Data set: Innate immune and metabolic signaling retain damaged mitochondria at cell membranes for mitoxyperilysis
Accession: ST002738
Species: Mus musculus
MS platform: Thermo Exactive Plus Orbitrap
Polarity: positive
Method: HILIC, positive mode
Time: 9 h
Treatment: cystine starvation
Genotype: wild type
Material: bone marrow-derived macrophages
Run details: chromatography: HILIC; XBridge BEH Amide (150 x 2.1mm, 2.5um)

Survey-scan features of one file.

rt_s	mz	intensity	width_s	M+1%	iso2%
679	510.3547	1.2e6	10	-	-
679	198.1599	8.6e5	83	14	-
679	460.2790	7.8e5	10	-	-
679	244.2629	4.8e5	17	-	-
679	645.2998	3.6e5	12	-	-
679	402.3568	3.0e5	19	-	-
679	605.3074	2.7e5	10	-	-
679	246.1695	2.5e5	85	-	-
679	365.3038	2.3e5	10	-	-
682	508.3754	2.5e6	7	26	-
682	524.2976	3.3e5	36	-	-
682	309.2527	2.9e5	12	-	-
682	147.0763	2.7e5	26	-	-
684	194.1538	1.8e6	10	-	-
684	518.3212	1.4e6	7	-	-
684	621.3007	1.3e6	12	34	-
684	643.2833	9.2e5	12	-	-
684	603.2918	6.0e5	10	-	-
684	243.1823	4.6e5	22	36	-
684	460.4113	2.1e5	10	-	-
687	339.2883	2.8e6	12	20	-
687	284.2940	1.4e6	12	20	-
687	252.2680	8.4e5	12	-	-
687	186.2215	7.3e5	17	-	-
687	240.0895	7.2e5	17	-	-
687	192.0687	5.2e5	12	-	-
687	504.3054	4.8e5	12	-	-
687	258.2785	4.1e5	22	-	-
687	230.7093	2.6e5	12	-	-
687	268.2992	2.5e5	10	-	-
687	184.2058	2.4e5	87	-	-
687	270.2785	2.1e5	12	-	-
687	208.0636	2.1e5	12	-	-
689	298.2732	6.5e5	12	-	-
689	504.3478	2.5e5	12	-	-
691	526.3133	1.0e6	26	23	-
691	268.2628	3.0e5	10	-	-
691	272.2940	2.9e5	10	-	-
691	280.2627	2.9e5	12	-	-
691	337.2727	2.5e5	12	-	-
691	394.1962	2.5e5	12	-	-
694	468.3076	2.6e6	10	-	-
694	228.2317	1.5e6	12	-	-
694	286.2732	6.3e5	14	-	-
694	313.2727	2.5e5	19	-	-
696	324.2636	1.1e6	10	-	-
696	169.1333	9.5e5	12	-	-
696	454.2919	9.2e5	10	-	-
696	267.2060	6.1e5	10	-	-
696	272.2577	4.8e5	12	-	-
696	254.2472	4.5e5	12	-	-
696	180.1381	2.2e5	12	-	-
696	311.2572	2.1e5	12	-	-
701	601.3336	2.4e6	10	28	-
701	623.3146	2.3e6	10	28	-
701	381.1870	1.7e6	12	16	-
701	91.0540	1.6e6	12	-	-
701	341.3038	9.9e5	10	-	-
701	137.0647	8.0e5	12	-	-
701	120.0806	6.4e5	50	-	-
701	645.2968	5.5e5	10	-	-
701	151.0613	3.3e5	29	-	-
703	581.3072	1.6e6	12	28	-
703	182.1902	7.2e5	33	-	-
703	621.2992	7.1e5	12	32	-
703	599.3178	5.9e5	10	-	-
703	230.2473	3.7e5	26	-	-
703	422.1832	2.3e5	26	-	-
703	273.2166	2.3e5	14	-	-
706	587.3541	1.2e6	10	32	-
706	174.0548	6.8e5	17	-	-
706	244.2264	5.1e5	14	-	-
706	150.0581	4.4e5	14	-	-
706	344.2138	3.1e5	293	-	-
706	316.2107	2.5e5	10	-	-
708	338.2791	2.3e6	12	-	-
708	313.1537	1.9e6	19	20	-
708	281.2215	1.8e6	12	-	-
708	183.1490	1.3e6	12	-	-
708	556.3956	8.6e5	7	-	-
708	585.3386	7.9e5	12	-	-
708	362.7578	5.7e5	9	-	-
708	263.1053	4.9e5	14	-	-
708	205.1544	4.7e5	12	-	-
708	297.2891	4.3e5	12	-	-
708	197.1646	2.3e5	9	-	-
708	242.1745	2.3e5	9	-	-
708	179.1065	2.3e5	17	-	-
708	174.9532	2.1e5	29	-	-
711	302.3044	3.3e6	21	17	-
711	226.1797	2.8e6	12	12	-
711	267.0582	9.5e5	23	-	-
711	137.0030	8.4e5	12	-	-
711	272.0995	4.3e5	12	-	-
713	245.0762	1.4e6	23	10	-
713	137.0876	8.5e5	14	-	-
713	190.1588	5.3e5	9	-	-
713	555.2913	4.9e5	12	-	-
713	456.1248	4.2e5	17	-	-
713	504.3472	3.5e5	19	63	-
